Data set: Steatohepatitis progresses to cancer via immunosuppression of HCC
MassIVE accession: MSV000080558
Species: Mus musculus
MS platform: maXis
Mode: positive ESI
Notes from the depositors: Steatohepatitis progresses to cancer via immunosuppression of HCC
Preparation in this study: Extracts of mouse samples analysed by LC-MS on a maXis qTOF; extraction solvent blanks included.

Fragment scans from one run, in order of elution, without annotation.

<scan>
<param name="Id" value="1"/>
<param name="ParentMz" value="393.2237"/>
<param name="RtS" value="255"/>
<mz>393.2244 375.2178 391.2080 390.7255 391.0186 300.0967 183.1195 355.2573 250.1788 347.6520 271.0896 245.1569 377.2332 86.0956 185.1293 391.3018 189.1160 265.1975</mz>
<intensity>100.0 29.0 7.7 6.9 6.1 5.4 5.3 5.3 5.1 5.0 4.8 4.6 4.6 4.5 4.5 4.5 4.4 4.4</intensity>
</scan>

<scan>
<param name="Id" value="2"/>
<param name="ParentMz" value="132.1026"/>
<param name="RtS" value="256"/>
<mz>132.1012 86.0973</mz>
<intensity>100.0 72.7</intensity>
</scan>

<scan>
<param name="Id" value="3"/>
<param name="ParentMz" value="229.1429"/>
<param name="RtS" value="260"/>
<mz>229.1428 147.1150 129.0729 203.1078 161.1357 194.0748 145.9492 178.0729 119.0841 147.0628 112.0967 86.0944 207.0740 179.0830 211.1338 133.0999 123.1180 85.1033</mz>
<intensity>100.0 12.6 11.1 10.0 9.2 8.7 8.4 8.4 7.6 7.6 7.4 7.1 7.1 6.8 6.8 6.6 6.3 6.1</intensity>
</scan>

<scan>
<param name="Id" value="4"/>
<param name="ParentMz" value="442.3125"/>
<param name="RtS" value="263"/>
<mz>371.2615 389.2670 353.2486 442.3104 407.2811 86.0982 440.1902 130.0872 422.2656 161.0928 197.1331 81.0708 151.1160 390.1819 440.2554 317.1996 369.2422 375.1604</mz>
<intensity>100.0 87.5 69.3 38.5 31.0 29.5 18.5 18.2 16.6 16.3 16.0 15.4 15.4 15.1 15.1 14.4 14.1 14.1</intensity>
</scan>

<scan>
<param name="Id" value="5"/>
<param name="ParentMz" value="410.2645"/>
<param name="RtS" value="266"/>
<mz>196.1321 295.2007 168.1369 296.2039 116.0717 410.2641 197.1355 372.2624 267.2073 159.1166 390.2726 354.2780 355.2657 86.0973 408.2134 408.2827 169.1438 295.1526</mz>
<intensity>100.0 71.8 37.4 17.0 13.7 13.2 13.1 11.5 11.3 7.3 6.8 6.6 6.1 5.0 4.9 4.7 4.3 4.2</intensity>
</scan>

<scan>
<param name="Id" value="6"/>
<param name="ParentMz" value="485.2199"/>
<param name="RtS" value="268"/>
<mz>369.2394 387.2486 209.1303 351.2296 86.0981 370.2554 185.1300 311.2003 352.2343 227.1490 155.0885 465.1400 247.1683 95.0865 201.1239 229.1530 333.2221 156.1008</mz>
<intensity>100.0 50.0 33.9 32.1 29.6 28.0 24.4 22.0 21.8 21.3 19.3 18.2 17.7 16.1 15.7 15.5 15.5 14.8</intensity>
</scan>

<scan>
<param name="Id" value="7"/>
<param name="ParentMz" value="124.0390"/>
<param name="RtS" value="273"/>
<mz>124.0391 103.9547</mz>
<intensity>100.0 4.6</intensity>
</scan>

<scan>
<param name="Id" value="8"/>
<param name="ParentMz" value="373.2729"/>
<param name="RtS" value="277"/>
<mz>373.2687 371.2578 355.2661 356.2649 143.0854 353.2468 133.1003 245.1518 161.1341 249.1850 161.0968 335.2204 321.1501 261.1818 312.0776 337.8939 173.1221 268.1761</mz>
<intensity>100.0 91.3 71.5 35.4 32.8 27.0 25.9 25.2 24.8 22.6 21.9 20.4 20.1 19.0 17.5 17.5 17.2 17.2</intensity>
</scan>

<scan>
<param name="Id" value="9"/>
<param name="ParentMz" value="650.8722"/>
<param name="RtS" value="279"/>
<mz>225.1944 650.8698 253.1919 86.0974 649.3463 451.3380 570.3473 129.1041 215.1416 352.2504 455.2433 147.1100 136.0753 229.1180 516.2303 596.6034 187.1075 465.7822</mz>
<intensity>100.0 81.3 55.2 32.3 31.0 22.6 20.3 20.0 20.0 19.0 18.7 18.1 17.4 16.5 16.5 16.5 15.5 15.5</intensity>
</scan>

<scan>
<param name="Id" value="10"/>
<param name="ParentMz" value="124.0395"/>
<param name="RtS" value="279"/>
<mz>124.0388 100.9436</mz>
<intensity>100.0 3.8</intensity>
</scan>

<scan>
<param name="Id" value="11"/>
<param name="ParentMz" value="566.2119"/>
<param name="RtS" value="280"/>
<mz>543.1923 445.2261 427.2156 525.1815 544.1960 446.2335 409.2045 411.2209 545.2104 463.2369 526.1889 527.1896 429.2231 546.2088 407.1911 410.2110 428.2233 447.2308</mz>
<intensity>100.0 55.9 41.9 23.0 23.0 19.7 17.1 11.5 11.3 10.9 10.9 9.9 9.4 8.4 8.3 8.2 7.5 7.3</intensity>
</scan>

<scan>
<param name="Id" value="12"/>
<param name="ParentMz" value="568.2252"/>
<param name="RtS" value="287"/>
<mz>545.2085 527.1983 411.2213 393.2062 447.2422 546.2138 429.2305 528.1991 509.1867 412.2264 465.2479 430.2296 394.2166 448.2425 529.2057 547.2081 491.1753 355.2669</mz>
<intensity>100.0 67.9 55.9 32.7 31.9 25.8 22.8 20.6 17.7 15.5 11.4 10.2 9.9 7.3 7.0 6.7 5.7 5.1</intensity>
</scan>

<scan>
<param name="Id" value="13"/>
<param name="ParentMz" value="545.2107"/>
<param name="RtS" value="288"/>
<mz>355.2682 545.2067 527.1983 411.2161 429.2361 394.2170 427.1917 393.2057 409.1836 373.2720 543.1755 213.1271 509.1976 412.2217 528.2075 447.2152 130.0971 471.3002</mz>
<intensity>100.0 87.4 73.5 60.4 44.9 33.1 33.1 30.6 28.2 27.8 26.5 24.5 24.5 23.7 22.9 21.6 21.2 20.0</intensity>
</scan>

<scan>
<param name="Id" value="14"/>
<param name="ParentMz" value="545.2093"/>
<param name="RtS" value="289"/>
<mz>355.2611 545.2087 429.3055 527.2234 393.2086 373.2725 429.2265 411.2152 543.1802 527.1925 526.1726 492.1893 543.3293 407.1715 412.2275 489.3521 525.1505 237.1524</mz>
<intensity>100.0 94.3 56.4 45.8 44.0 42.7 42.7 40.5 33.0 31.7 23.4 22.0 22.0 21.6 21.6 21.6 21.6 21.1</intensity>
</scan>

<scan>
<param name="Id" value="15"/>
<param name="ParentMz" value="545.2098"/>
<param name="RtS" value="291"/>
<mz>429.3000 545.2089 355.2638 527.1903 411.2858 411.2139 237.1526 429.2486 373.2827 430.3132 543.3329 529.1960 199.1510 427.1928 525.1675 447.2452 478.2211 159.0761</mz>
<intensity>100.0 92.8 54.5 35.8 31.9 26.9 25.4 23.7 21.5 21.5 21.5 19.4 17.9 17.9 17.9 17.6 17.6 16.5</intensity>
</scan>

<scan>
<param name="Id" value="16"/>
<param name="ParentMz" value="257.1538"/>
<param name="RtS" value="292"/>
<mz>162.1109 85.0299 257.1561 144.1012 148.0907 105.0707 133.1034 197.1440 95.0846 235.1315 163.1239 169.1150 81.0709 122.0261 135.0762 97.1002 83.0909 88.0407</mz>
<intensity>100.0 83.9 64.7 56.2 44.7 41.1 40.2 40.2 37.9 27.7 27.2 25.9 25.4 24.5 24.5 24.1 23.2 23.2</intensity>
</scan>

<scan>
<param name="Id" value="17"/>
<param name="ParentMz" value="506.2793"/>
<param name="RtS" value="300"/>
<mz>373.2747 355.2614 130.0501 413.2695 374.2806 504.3512 356.2694 408.3112 86.0979 504.3027 115.0876 133.1026 159.1155 201.1242 506.2796 503.2874 409.3167 372.2275</mz>
<intensity>100.0 51.2 34.2 19.2 18.5 15.4 14.8 14.8 12.1 9.9 9.7 9.7 9.7 8.0 7.6 7.4 7.2 7.0</intensity>
</scan>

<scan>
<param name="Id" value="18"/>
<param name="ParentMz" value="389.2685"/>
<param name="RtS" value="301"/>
<mz>387.2534 389.2658 371.2574 353.2513 354.2515 159.1153 355.2666 387.1989 147.1169 266.1573 337.2419 294.1491 227.1465 356.2635 369.2396 369.1812 352.2356 370.2406</mz>
<intensity>100.0 95.2 92.6 91.7 40.1 38.7 37.7 32.4 29.6 25.0 24.8 24.3 24.1 23.1 22.4 21.2 20.3 20.3</intensity>
</scan>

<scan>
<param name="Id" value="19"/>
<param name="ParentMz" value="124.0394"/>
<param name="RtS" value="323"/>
<mz>124.0403 123.0548 124.0899 124.1127</mz>
<intensity>100.0 16.0 15.2 2.9</intensity>
</scan>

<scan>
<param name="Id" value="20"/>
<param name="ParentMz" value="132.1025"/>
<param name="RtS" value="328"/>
<mz>86.0977 132.1017 104.1114 112.0333 126.9648</mz>
<intensity>100.0 69.6 11.3 11.0 3.3</intensity>
</scan>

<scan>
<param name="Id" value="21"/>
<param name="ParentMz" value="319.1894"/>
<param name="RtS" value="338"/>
<mz>319.1884 301.1787 165.0904 151.1140 283.1729 317.2859 273.1808 317.1917 301.2220 213.0957 203.1031 229.1169 120.0774 149.0937 233.1676 255.1754 303.2392 291.1245</mz>
<intensity>100.0 77.8 42.1 36.1 27.8 24.8 22.9 20.3 19.2 18.8 17.3 16.9 16.5 16.2 16.2 16.2 16.2 15.8</intensity>
</scan>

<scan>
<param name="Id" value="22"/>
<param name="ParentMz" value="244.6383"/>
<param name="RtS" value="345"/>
<mz>242.1376 233.1286 224.1243 215.1189 170.0800 131.0864 120.0818 242.0860 234.1295 137.0639 81.0714 156.1257 183.0852 91.0606 216.1206 235.1321 243.0905 186.1012</mz>
<intensity>100.0 76.8 58.4 18.9 9.7 8.4 8.1 6.1 5.8 5.4 5.3 5.3 5.3 5.1 5.1 5.0 5.0 4.8</intensity>
</scan>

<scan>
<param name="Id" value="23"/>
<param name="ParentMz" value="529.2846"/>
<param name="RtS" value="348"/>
<mz>413.3068 395.2935 414.3099 86.0979 145.0988 396.3008 239.1783 415.3119 411.2970 526.3193 431.3232 269.1911 253.1989 159.1140 237.1629 432.3155 197.0800 251.1842</mz>
<intensity>100.0 35.8 29.1 10.4 10.0 8.5 7.8 7.4 7.2 6.9 6.9 6.7 6.3 5.9 5.5 5.5 5.4 4.9</intensity>
</scan>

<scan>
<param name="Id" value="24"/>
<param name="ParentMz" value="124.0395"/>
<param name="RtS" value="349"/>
<mz>124.0395 123.0572 124.0846</mz>
<intensity>100.0 35.4 14.1</intensity>
</scan>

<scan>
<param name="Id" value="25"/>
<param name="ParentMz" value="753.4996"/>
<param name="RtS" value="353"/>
<mz>279.2319 357.2776 358.2820 280.2356 209.1558 375.2917 81.0717 195.1391 133.1015 137.1325 173.1310 175.1488 161.1318 339.2743 149.1317 201.1673 223.1670 376.2916</mz>
<intensity>100.0 49.0 23.3 19.1 4.8 4.0 3.9 3.8 3.7 3.4 3.1 3.1 2.9 2.6 2.6 2.5 2.5 2.4</intensity>
</scan>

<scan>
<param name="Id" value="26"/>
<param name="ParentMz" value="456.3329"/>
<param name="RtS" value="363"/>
<mz>456.3295 414.2914 421.2625 437.2983 379.2486 437.2480 247.1753 453.2908 195.1132 293.1765 146.0276 277.2153 122.1051 251.2060 454.3138 293.2127 343.2313 215.1467</mz>
<intensity>100.0 11.2 8.0 7.6 7.0 6.6 6.2 6.2 5.9 5.3 5.2 5.2 5.0 5.0 4.7 4.6 4.6 4.5</intensity>
</scan>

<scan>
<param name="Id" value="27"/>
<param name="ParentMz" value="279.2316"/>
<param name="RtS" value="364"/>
<mz>223.1145 95.0874 81.0709 91.0547 258.1264 142.0631 143.0536 270.1768 237.1386 197.1317 197.0074 236.1635 245.1533 209.1529 234.1290 277.2131 133.1017 216.1243</mz>
<intensity>100.0 89.9 86.4 71.2 67.8 62.7 61.0 61.0 59.3 55.9 54.3 54.3 54.3 47.4 47.4 47.4 45.8 45.8</intensity>
</scan>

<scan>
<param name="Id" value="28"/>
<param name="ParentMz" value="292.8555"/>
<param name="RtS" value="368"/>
<mz>239.2397 84.0821 83.0876 267.1198 207.7711 292.8587 275.2047 88.0216 95.0841 121.1064 251.1409 129.1019 113.0702 274.1479 88.0401 216.0771 285.0936 168.0608</mz>
<intensity>100.0 95.3 79.2 76.4 62.3 61.3 59.4 53.8 50.9 44.3 44.3 43.4 37.7 34.9 34.0 34.0 34.0 33.0</intensity>
</scan>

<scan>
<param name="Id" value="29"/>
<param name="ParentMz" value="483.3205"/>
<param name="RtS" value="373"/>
<mz>279.2314 480.3495 483.3220 318.3049 481.3512 95.0873 466.3051 467.3031 175.1493 205.0977 481.2617 319.3006 209.1544 223.1711 188.0702 137.1362 280.2309 132.0935</mz>
<intensity>100.0 69.5 62.0 42.0 38.8 25.9 22.8 21.8 20.2 17.8 17.0 14.1 13.7 12.9 12.7 12.5 12.5 11.9</intensity>
</scan>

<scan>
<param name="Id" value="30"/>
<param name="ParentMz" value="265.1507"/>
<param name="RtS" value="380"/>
<mz>244.1144 214.1047 224.1211 205.0943 233.1248 254.1449 153.0529 181.0863 162.0083 204.1044 239.8302 95.0871 247.1431 161.0253 188.0661 245.1384 108.0834 161.1375</mz>
<intensity>100.0 69.6 64.7 52.0 49.0 46.1 42.2 36.3 35.3 35.3 34.3 33.3 33.3 32.3 32.3 31.4 29.4 29.4</intensity>
</scan>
